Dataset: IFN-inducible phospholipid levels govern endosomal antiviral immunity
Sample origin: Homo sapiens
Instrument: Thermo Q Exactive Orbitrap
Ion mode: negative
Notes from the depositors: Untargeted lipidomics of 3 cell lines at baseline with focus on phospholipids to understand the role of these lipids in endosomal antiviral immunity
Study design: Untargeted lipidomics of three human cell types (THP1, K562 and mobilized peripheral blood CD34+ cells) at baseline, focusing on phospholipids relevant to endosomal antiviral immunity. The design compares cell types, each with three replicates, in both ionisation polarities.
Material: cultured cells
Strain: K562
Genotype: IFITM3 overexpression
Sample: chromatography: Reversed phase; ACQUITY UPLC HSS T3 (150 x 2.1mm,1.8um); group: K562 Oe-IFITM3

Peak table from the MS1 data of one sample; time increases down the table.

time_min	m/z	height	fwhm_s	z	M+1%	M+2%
3.85	211.098	3.9e3	12	-	-	-
3.85	226.182	3.8e3	14	-	-	-
3.86	270.976	6.2e3	26	-	-	-
3.86	325.151	4.0e3	16	-	-	-
3.87	297.048	1.1e4	3	-	-	-
3.87	152.035	8.0e3	15	-	-	-
3.87	469.367	3.9e3	3	-	-	-
3.88	255.248	5.5e3	8	-	-	-
3.88	398.984	4.5e3	14	-	-	-
3.88	1365.977	5.1e3	24	-	-	-
3.88	224.141	3.8e3	12	-	-	-
3.88	218.999	3.7e3	9	-	-	-
3.89	175.029	4.5e3	50	-	-	-
3.89	182.950	4.4e3	41	-	-	-
3.89	299.260	3.9e3	22	-	-	-
3.90	183.005	4.7e3	29	-	-	-
3.90	887.568	4.0e3	5	-	-	-
3.90	352.980	3.7e3	24	-	-	-
3.92	163.952	1.7e4	17	-	-	-
3.92	255.590	6.4e3	22	-	-	-
3.92	288.949	4.9e3	60	-	-	-
3.92	221.082	3.8e3	7	-	-	-
3.94	371.950	4.5e3	90	-	-	-
3.95	327.165	4.7e3	4	-	-	-
3.95	189.078	4.6e3	12	-	-	-
3.96	461.184	5.2e3	10	-	-	-
3.97	291.009	4.4e3	57	-	-	-
3.97	232.966	4.0e3	18	-	-	-
3.97	150.067	3.0e4	7	-	-	-
3.97	444.975	6.8e3	2	-	-	-
3.97	249.154	4.4e3	6	-	-	-
3.97	262.157	4.2e3	3	-	-	-
3.97	161.072	4.2e3	10	-	-	-
3.97	325.313	4.1e3	11	-	-	-
3.99	277.146	7.2e3	5	-	-	-
3.99	237.975	4.1e3	7	-	-	-
3.99	363.901	3.8e3	5	-	-	-
3.99	190.888	4.2e3	13	-	-	-
3.99	846.626	3.9e3	7	-	-	-
3.99	379.949	3.7e3	6	-	-	-
4.00	384.968	5.8e3	18	-	-	-
4.01	221.082	4.0e3	38	-	-	-
4.02	193.087	2.9e4	8	1	15	-
4.02	182.989	4.0e3	12	-	-	-
4.03	269.132	2.4e4	3	1	23	-
4.03	211.145	4.3e3	15	-	-	-
4.03	525.201	4.0e3	23	-	-	-
4.03	220.110	3.9e3	13	-	-	-
4.04	296.261	3.7e3	8	-	-	-
4.05	392.978	5.8e3	4	-	-	-
4.05	456.975	4.4e3	2	-	-	-
4.05	234.126	4.1e3	12	-	-	-
4.05	209.094	4.1e3	11	-	-	-
4.05	255.223	4.0e3	12	-	-	-
4.05	250.157	3.7e3	4	-	-	-
4.06	462.965	3.5e4	3	-	-	-
4.07	262.097	5.0e3	29	-	-	-
4.08	297.048	1.4e4	4	-	-	-
4.08	208.940	3.9e3	54	-	-	-
4.09	370.952	5.0e3	20	-	-	-
4.09	213.016	4.2e3	24	-	-	-
4.09	167.107	3.9e3	55	-	-	-
4.10	150.067	2.2e4	3	-	-	-
4.10	211.920	7.5e3	75	-	-	-
4.10	182.093	4.1e3	3	-	-	-
4.11	445.189	2.8e4	4	1	29	-
4.11	431.173	9.3e3	4	-	-	-
4.11	255.248	5.8e3	13	-	-	-
4.11	239.872	3.8e3	13	-	-	-
4.13	223.134	3.6e4	3	-	-	-
4.13	249.150	2.6e4	4	-	-	-
4.13	297.208	7.9e3	46	-	-	-
4.13	1365.978	6.6e3	18	-	-	-
4.14	166.993	3.7e3	24	-	-	-
4.15	150.067	1.6e4	3	-	-	-
4.15	277.182	1.5e4	4	-	-	-
4.15	195.139	1.1e4	6	-	-	-
4.15	165.019	5.9e3	44	-	-	-
4.16	191.108	3.3e4	21	-	-	-
4.17	341.181	3.9e3	29	-	-	-
4.18	299.224	5.5e3	5	-	-	-
4.18	295.265	4.6e3	38	-	-	-
4.18	398.984	4.3e3	29	-	-	-
4.19	270.209	7.9e3	3	-	-	-
4.19	256.201	4.5e3	2	-	-	-
4.19	168.066	3.8e3	37	-	-	-
4.19	242.874	3.8e3	8	-	-	-
4.19	231.126	3.7e3	11	-	-	-
4.20	327.219	4.7e3	31	-	-	-
4.20	209.155	5.0e3	63	-	-	-
4.20	209.850	3.9e3	20	-	-	-
4.20	379.949	3.8e3	8	-	-	-
4.21	203.094	4.7e3	9	-	-	-
4.22	461.184	2.0e4	3	1	29	-
4.22	447.168	1.1e4	3	-	-	-
4.22	253.182	1.0e4	5	-	-	-
4.23	150.067	2.3e4	8	-	-	-
4.23	237.150	7.8e3	52	-	-	-
4.23	448.139	4.6e3	19	-	-	-
4.23	887.568	4.2e3	21	-	-	-
